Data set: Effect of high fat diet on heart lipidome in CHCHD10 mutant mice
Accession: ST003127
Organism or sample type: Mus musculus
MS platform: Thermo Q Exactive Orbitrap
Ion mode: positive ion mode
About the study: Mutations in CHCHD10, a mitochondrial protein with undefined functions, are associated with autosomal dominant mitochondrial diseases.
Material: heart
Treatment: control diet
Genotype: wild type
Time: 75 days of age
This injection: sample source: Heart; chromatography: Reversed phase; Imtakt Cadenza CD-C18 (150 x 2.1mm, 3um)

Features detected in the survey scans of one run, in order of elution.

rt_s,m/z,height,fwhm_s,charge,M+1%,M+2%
1301,853.654,4.3e6,8,1,54,26
1301,905.668,8.0e5,11,1,60,-
1301,1024.765,4.7e5,9,1,96,-
1301,782.603,4.1e5,12,-,-,-
1301,835.173,3.2e5,6,-,-,-
1303,760.620,1.4e6,11,1,52,12
1303,838.182,1.3e6,9,1,20,-
1303,895.640,4.1e5,12,-,-,-
1303,734.600,4.0e5,15,-,-,-
1304,922.659,2.2e6,13,1,47,17
1304,598.558,5.2e5,7,-,-,-
1304,760.657,3.8e5,7,-,-,-
1304,790.670,3.6e5,18,-,-,-
1304,880.172,3.2e5,7,2,120,-
1305,784.621,6.1e5,21,1,56,-
1305,892.675,5.7e5,10,1,50,-
1305,1054.783,4.5e5,8,1,67,-
1306,670.576,4.8e6,8,1,46,-
1306,695.558,3.2e6,18,-,-,-
1306,385.273,2.1e6,10,1,27,-
1306,675.532,1.5e6,10,1,50,-
1306,740.642,1.0e6,9,1,54,-
1306,711.532,9.2e5,17,1,50,-
1306,691.505,6.2e5,8,1,52,-
1306,651.533,5.1e5,15,1,45,-
1306,676.586,4.7e5,10,-,-,-
1306,697.564,4.1e5,18,-,-,-
1306,674.576,3.6e5,27,-,-,-
1307,652.587,2.9e6,11,1,43,11
1307,766.656,1.6e6,11,1,54,18
1307,626.571,1.3e6,8,1,37,-
1307,631.528,7.4e5,8,-,-,-
1307,828.647,6.8e5,12,1,56,-
1307,673.517,4.2e5,10,1,45,-
1307,591.535,3.1e5,13,-,-,-
1309,666.639,2.1e6,10,1,48,13
1309,657.543,1.4e6,12,-,-,-
1309,1076.792,8.3e5,8,1,70,31
1309,646.577,6.7e5,13,1,39,-
1309,850.673,6.2e5,8,1,49,-
1309,389.305,5.3e5,17,1,30,-
1309,1081.745,4.1e5,8,1,61,-
1309,771.611,3.6e5,10,1,70,-
1309,617.549,3.0e5,8,-,-,-
1310,580.639,2.2e6,10,1,42,9
1310,740.615,1.5e6,8,1,62,-
1310,792.671,9.9e5,10,1,51,-
1310,688.621,8.2e5,8,1,38,-
1310,745.571,6.8e5,8,1,59,-
1310,810.682,3.6e5,11,1,48,-
1311,596.598,1.9e6,8,1,47,-
1311,784.666,6.0e5,13,1,59,-
1312,721.574,2.1e6,8,1,48,14
1312,737.548,5.3e5,10,1,55,-
1312,699.590,4.5e5,10,1,33,-
1312,824.614,3.8e5,11,1,62,-
1313,716.618,5.0e6,10,1,49,15
1313,852.647,1.6e6,8,-,-,-
1313,714.603,1.6e6,8,-,-,-
1313,802.632,1.4e6,11,1,48,14
1313,678.603,8.5e5,8,1,59,-
1313,553.389,3.8e5,90,-,-,-
1313,683.559,3.7e5,8,1,47,-
1313,841.688,3.5e5,8,-,-,-
1315,655.566,3.3e6,9,1,44,-
1315,672.593,2.9e6,11,1,41,-
1315,677.548,2.0e6,9,1,50,-
1315,709.718,1.9e6,8,1,44,12
1315,696.561,1.7e6,18,-,-,-
1315,695.701,1.5e6,6,1,44,10
1315,652.634,1.0e6,8,1,45,-
1315,660.629,9.1e5,8,1,49,-
1315,637.556,6.5e5,7,-,-,-
1315,681.686,5.3e5,6,1,42,-
1315,715.559,4.0e5,7,1,48,-
1315,693.518,3.6e5,6,1,49,-
1315,681.582,3.6e5,11,-,-,-
1315,682.611,3.4e5,8,1,59,-
1316,640.623,2.0e6,13,1,47,29
1316,858.693,1.6e6,9,1,55,16
1316,832.676,1.1e6,9,1,51,-
1316,572.576,5.3e5,11,1,54,-
1316,628.552,3.5e5,26,-,-,-
1317,653.549,7.9e5,20,-,-,-
1317,648.592,7.3e5,11,1,51,-
1318,818.718,3.4e6,9,1,26,6
1318,662.605,5.9e5,15,1,46,-
1318,808.650,3.7e5,9,-,-,-
1318,692.666,3.4e5,6,-,-,-
1319,834.679,4.2e6,8,1,55,16
1319,812.697,3.9e6,8,1,54,15
1319,794.686,1.2e6,8,1,57,19
1319,721.718,8.4e5,9,-,-,-
1319,678.650,7.3e5,9,1,41,-
1319,850.655,3.5e5,7,1,72,-
1320,666.686,2.0e6,8,1,49,11
1320,851.696,1.8e6,8,1,47,14
1320,652.673,1.2e6,7,1,43,-
1320,651.650,7.8e5,9,-,-,-
1320,856.714,7.7e5,12,1,46,-
1320,637.635,7.1e5,7,1,26,-
1320,1186.188,4.6e5,6,1,93,-
1320,387.289,3.3e5,20,-,-,-
1322,361.273,4.2e5,9,-,-,-
1322,906.846,4.0e5,8,1,54,-
1322,310.310,3.2e5,9,-,-,-
1323,646.577,5.0e5,9,-,-,-
1324,906.258,5.9e6,8,1,87,75
1324,596.597,1.7e6,11,1,40,-
1324,742.634,9.6e5,8,-,-,-
1324,1055.726,4.9e5,8,1,67,-
1324,595.584,4.8e5,22,-,-,-
1324,884.709,4.7e5,9,1,60,-
1324,704.617,3.3e5,19,1,36,-
1325,1028.788,3.9e6,8,1,70,40
1325,804.683,3.2e6,11,1,52,15
1325,687.532,2.5e6,8,1,51,15
1325,1033.744,2.1e6,9,1,69,24
1325,577.519,2.0e6,12,1,45,-
1325,680.583,7.0e5,7,-,-,-
1325,550.556,5.7e5,7,-,-,-
1325,706.598,4.9e5,9,1,51,-
1325,756.536,4.6e5,11,-,-,-
1325,993.752,4.2e5,7,1,50,-
1325,575.503,4.1e5,12,1,47,-
1325,708.649,3.6e5,8,1,59,-
1326,367.320,3.7e6,8,1,30,-
1326,649.575,1.7e6,8,1,44,12
1326,774.356,8.1e5,8,1,42,-
1326,1052.763,5.4e5,9,1,76,-
1326,838.621,5.3e5,12,1,48,-
1326,1047.812,4.1e5,9,1,73,-
1326,758.382,3.6e5,6,-,-,-
1326,1002.775,3.5e5,8,1,60,32
1328,631.565,6.0e6,9,1,48,12
1328,614.572,6.0e6,8,1,49,10
1328,579.535,3.5e6,8,1,46,-
1328,619.527,3.5e6,7,1,44,9
1328,661.516,2.6e6,8,1,44,14
1328,313.273,2.0e6,9,1,18,-
1328,753.428,1.4e6,8,1,32,-
1328,635.500,6.9e5,7,1,35,-
1328,1056.802,6.8e5,11,1,55,-
1328,730.519,4.2e5,7,1,58,-
1328,679.564,3.5e5,8,-,-,-
1329,341.305,5.9e6,7,1,20,-
1329,623.562,1.7e6,11,1,38,-
1329,603.533,1.5e6,11,1,51,-
1329,674.606,1.0e6,8,1,26,19
1329,705.501,3.8e5,19,-,-,-
1329,682.635,3.3e5,9,1,59,-
1330,581.551,2.2e6,8,1,42,-
1330,686.584,2.2e6,8,1,50,-
1330,563.539,1.8e6,9,1,45,10
1330,657.580,1.5e6,9,1,47,15
1330,612.607,9.2e5,13,1,56,-
1330,816.648,6.4e5,11,1,50,-
1330,537.523,4.0e5,7,-,-,-
1330,1059.759,3.5e5,9,1,79,-
1330,555.535,3.4e5,9,1,48,-
1330,598.577,3.2e5,13,-,-,-
1331,749.748,3.4e6,12,1,49,14
1331,735.733,2.5e6,13,1,51,-
1331,692.664,1.8e6,13,1,48,-
1331,697.573,1.5e6,7,1,35,-
1331,706.681,1.1e6,13,1,42,-
1331,391.284,9.5e5,190,-,-,-
1331,894.694,6.4e5,12,1,50,-
1332,721.717,9.3e5,15,-,-,-
1332,1054.806,7.9e5,12,1,80,-
1333,660.568,2.8e6,8,1,44,-
1333,760.621,4.8e5,8,1,54,-
1333,674.643,3.8e5,7,-,-,-
1335,709.717,6.1e6,8,1,48,14
1335,666.649,3.5e6,8,1,45,-
1335,586.592,2.4e6,8,1,49,9
1335,680.665,2.3e6,8,1,38,-
1335,654.638,1.6e6,12,1,41,-
1335,580.602,1.2e6,8,1,39,-
1335,264.268,8.7e5,7,1,23,-
1335,831.733,8.3e5,11,1,61,-
1335,922.724,4.8e5,9,1,67,-
1335,282.279,3.9e5,29,-,-,-
1335,907.779,3.8e5,21,1,37,-
1336,695.700,1.7e6,9,1,68,21
1336,1006.785,1.0e6,13,1,57,22
1336,695.502,8.9e5,9,1,60,-
1336,826.711,5.3e5,7,1,48,-
1336,684.651,4.8e5,9,1,49,-
1336,369.336,4.2e5,11,-,-,-
1336,1023.809,3.8e5,7,-,-,-
1336,787.639,3.7e5,11,1,76,-
1336,754.655,3.6e5,12,-,-,-
1336,780.669,3.3e5,15,1,74,-
1336,777.718,3.3e5,8,1,65,-
1336,519.441,3.3e5,5,-,-,-
1337,742.634,7.7e5,9,-,-,-
1337,809.697,7.3e5,9,1,44,-
1337,767.632,5.1e5,7,-,-,-
1337,780.628,4.9e5,9,1,47,38
1337,624.594,4.3e5,16,1,41,-
1337,1104.822,3.7e5,9,1,74,-
1337,986.755,3.0e5,9,-,-,-
1338,607.566,1.3e6,9,1,52,15
1338,589.555,8.3e5,15,1,51,-
1338,906.774,6.4e5,24,-,-,-
1338,846.635,5.6e5,8,1,47,-
1338,771.736,5.1e5,8,-,-,-
1339,716.618,1.1e6,11,1,55,-
1339,898.724,9.1e5,11,1,55,-
1339,545.457,3.5e5,11,-,-,-
1339,835.713,3.2e5,11,-,-,-
1339,660.953,3.1e5,48,-,-,-
1339,933.794,3.1e5,22,-,-,-
1340,749.547,1.8e6,7,-,-,-
1340,750.554,1.4e6,7,-,-,-
1340,786.638,1.2e6,16,-,-,-
1340,765.523,6.8e5,8,1,56,-
1340,467.316,4.7e5,8,1,39,-
1340,399.252,3.5e5,6,-,-,-
1342,718.634,2.9e6,13,1,56,16
1342,981.277,2.1e6,8,1,79,57
1342,980.277,2.0e6,8,-,-,-
1342,771.603,1.5e6,8,1,46,-
1342,768.671,9.9e5,6,1,51,-
1342,577.425,6.1e5,11,1,41,-
1342,785.618,5.0e5,6,-,-,-
1342,787.625,4.9e5,5,-,-,-
1342,535.378,4.5e5,7,-,-,-
1342,603.441,3.9e5,7,-,-,-
1342,774.543,3.3e5,8,-,-,-
1343,680.618,2.9e6,9,1,54,12
1343,626.589,1.1e6,7,1,43,30
1343,904.759,9.3e5,14,-,-,-
1343,1014.787,9.2e5,7,1,65,-
1343,610.612,7.6e5,7,1,37,-
1343,671.503,5.5e5,8,1,50,-
1343,1040.804,4.6e5,6,-,-,-
1343,509.363,4.2e5,8,1,34,-
1343,523.379,4.0e5,7,-,-,-
1343,790.538,3.7e5,13,-,-,-
1343,1080.818,3.3e5,8,1,73,-
1344,830.662,3.0e6,8,1,57,-
1344,651.647,2.9e6,7,1,22,-
1344,621.487,2.8e6,8,1,45,-
1344,654.603,2.1e6,7,1,51,-
1344,792.553,1.9e6,19,1,46,-
1344,698.608,1.0e6,7,1,51,-
1344,812.696,9.9e5,8,-,-,-
1344,794.687,9.6e5,11,1,47,18
1344,645.488,9.3e5,20,1,43,-
1344,674.607,7.3e5,14,1,25,-
1344,676.658,6.5e5,11,-,-,-
1344,571.473,6.4e5,9,1,45,-
1344,764.521,5.2e5,11,-,-,-
1344,591.441,3.8e5,11,-,-,-
1344,640.622,3.4e5,9,-,-,-
1345,577.519,3.0e6,7,1,45,-
1345,1030.803,2.9e6,12,1,62,49
1345,1004.787,2.4e6,7,1,62,-
1345,768.644,1.3e6,6,-,-,-
1345,930.775,8.6e5,9,1,51,-
1345,838.670,5.6e5,12,-,-,-
1345,620.574,5.6e5,7,-,-,-
1345,837.616,5.5e5,42,-,-,-
1346,662.643,4.5e6,10,1,48,13
1346,644.634,3.5e6,9,1,45,14
1346,841.680,3.4e6,9,1,72,24
1346,744.647,1.4e6,10,1,54,-
1346,648.606,1.2e6,5,-,-,-
1346,860.707,1.1e6,6,1,54,-
1346,886.723,9.9e5,11,1,63,-
1346,881.473,8.5e5,12,-,-,-
1346,839.671,6.4e5,6,-,-,-
1346,905.763,5.7e5,14,-,-,-
1346,995.769,4.1e5,8,-,-,-
1346,898.498,3.8e5,12,-,-,-
1348,624.628,4.6e6,7,1,41,14
1348,726.638,3.9e6,9,1,55,27
1348,668.654,3.6e6,10,1,51,12
1348,819.625,2.4e6,8,1,58,24
1348,1057.824,1.1e6,10,-,-,-
1348,385.273,1.0e6,13,1,21,-
1348,706.632,9.0e5,8,1,61,-
1348,856.717,8.9e5,9,1,59,-
1348,840.683,6.3e5,8,-,-,-
1348,665.512,5.9e5,6,-,-,-
1348,759.572,5.7e5,18,-,-,-
1348,870.730,3.9e5,6,-,-,-
1349,709.612,3.2e6,9,1,52,-
1349,477.445,5.3e5,7,-,-,-
1349,666.637,4.8e5,6,-,-,-
1349,264.268,4.1e5,7,-,-,-
1350,531.408,3.7e6,153,-,-,-
1350,723.732,3.7e6,7,1,54,-
1350,835.600,3.0e6,10,1,48,-
1350,694.681,1.4e6,8,-,-,-
1350,742.632,1.1e6,8,1,52,-
1350,658.611,1.0e6,7,-,-,-
1350,870.696,8.7e5,6,-,-,-
1350,662.946,7.7e5,37,-,-,-
1350,691.603,6.3e5,7,-,-,-
1350,769.556,4.8e5,15,-,-,-
1350,823.714,4.7e5,7,-,-,-
1350,715.564,4.5e5,6,-,-,-
1350,748.526,4.1e5,7,-,-,-
1350,698.663,4.0e5,6,-,-,-
1351,700.623,5.2e6,7,1,44,-
1351,683.597,5.0e6,6,1,44,-
1351,737.748,3.6e6,6,1,51,-
1351,608.669,3.6e6,7,1,50,-
1351,1058.814,3.2e6,6,1,54,20
1351,673.518,2.4e6,9,1,46,-
1351,680.664,2.3e6,7,1,53,13
1351,1056.820,1.8e6,10,-,-,-
1351,600.605,1.7e6,6,1,44,-
1351,806.569,1.5e6,52,-,-,-
1351,695.683,1.2e6,6,-,-,-
1351,1075.841,1.1e6,5,1,53,-
1351,665.588,1.0e6,8,-,-,-
1351,695.502,6.7e5,6,-,-,-
1351,916.706,6.0e5,14,-,-,-
1351,1016.804,5.0e5,8,-,-,-
1351,619.566,4.1e5,14,-,-,-
1351,631.567,3.5e5,16,-,-,-
1351,389.304,3.2e5,12,-,-,-
1352,647.459,4.5e6,7,1,44,12
1352,547.472,3.8e6,10,1,49,-
1352,656.581,1.4e6,16,-,-,-
1352,676.622,5.3e5,12,-,-,-
1352,776.557,4.0e5,24,-,-,-
1352,682.538,3.7e5,10,-,-,-
1352,840.726,3.7e5,9,-,-,-
1353,799.645,3.1e6,14,1,34,-
1353,682.599,1.5e6,8,-,-,-
1353,708.611,1.4e6,6,-,-,-
1353,1078.818,9.5e5,7,1,80,-
1353,858.722,6.8e5,12,-,-,-
1353,734.630,6.2e5,6,1,56,-
1353,720.686,4.7e5,7,-,-,-
1353,684.632,4.7e5,6,-,-,-
1353,930.723,4.6e5,17,-,-,-
1354,921.311,5.9e6,8,1,89,52
1354,832.715,9.3e5,8,1,58,-
1354,781.615,5.1e5,6,-,-,-
1356,337.273,3.6e6,23,1,25,-
1356,833.471,2.8e6,13,1,48,-
1356,617.513,2.7e6,13,1,41,15
1356,1169.739,1.1e6,12,1,83,-
1356,851.483,1.1e6,13,1,60,-
1356,1056.296,7.8e5,9,1,73,42
1357,621.629,1.6e6,14,1,27,-
1357,677.606,4.9e5,8,-,-,-
1357,1006.783,4.2e5,7,-,-,-
1357,782.685,3.5e5,17,-,-,-
1357,659.560,3.1e5,7,-,-,-
1358,659.595,1.7e6,14,1,52,-
1358,754.650,1.5e6,8,1,47,-
1358,1054.295,7.9e5,9,-,-,-
1358,367.320,7.2e5,10,1,40,-
1358,808.703,5.4e5,15,1,52,-
1358,1051.842,4.8e5,5,-,-,-
1358,572.525,3.5e5,15,-,-,-
1359,633.581,2.2e6,9,1,38,-
1359,874.723,1.8e6,14,1,65,17
1359,781.458,1.5e6,8,1,41,-
1359,599.438,9.5e5,16,1,51,-
1359,370.404,7.7e5,8,-,-,-
1359,900.741,7.5e5,10,1,85,-
1359,784.640,7.3e5,8,1,59,-
1359,1187.751,6.6e5,10,1,67,-
1359,662.572,4.2e5,13,-,-,-
1359,395.352,4.0e5,8,-,-,-
1359,835.719,3.7e5,6,-,-,-
1360,642.603,5.2e6,9,1,41,12
1360,634.541,3.0e6,13,1,39,-
1360,850.498,2.2e6,12,-,-,-
1360,1034.817,9.6e5,13,1,67,26
1360,369.336,7.8e5,8,-,-,-
1360,1180.910,6.0e5,8,1,89,-
1360,677.661,5.3e5,12,-,-,-
1361,607.565,3.7e6,10,1,47,-
1361,720.650,2.7e6,8,1,48,15
1361,339.289,1.7e6,23,-,-,-
1361,341.305,1.6e6,13,1,22,-
1361,685.610,1.4e6,8,1,49,-
1361,816.704,1.0e6,6,1,35,-
1361,702.637,9.7e5,9,-,-,-
1361,807.572,8.1e5,51,-,-,-
1361,813.689,8.1e5,10,-,-,-
1361,783.572,6.1e5,36,-,-,-
1361,658.648,5.6e5,10,1,48,-
1361,759.635,3.9e5,22,-,-,-
1361,810.659,3.8e5,10,-,-,-
1363,587.504,2.0e6,9,1,44,-
1363,620.706,1.0e6,9,1,45,-
1363,639.648,6.7e5,12,-,-,-
1363,758.568,6.6e5,54,-,-,-
1363,313.273,6.4e5,15,-,-,-
1363,675.535,5.7e5,13,1,60,-
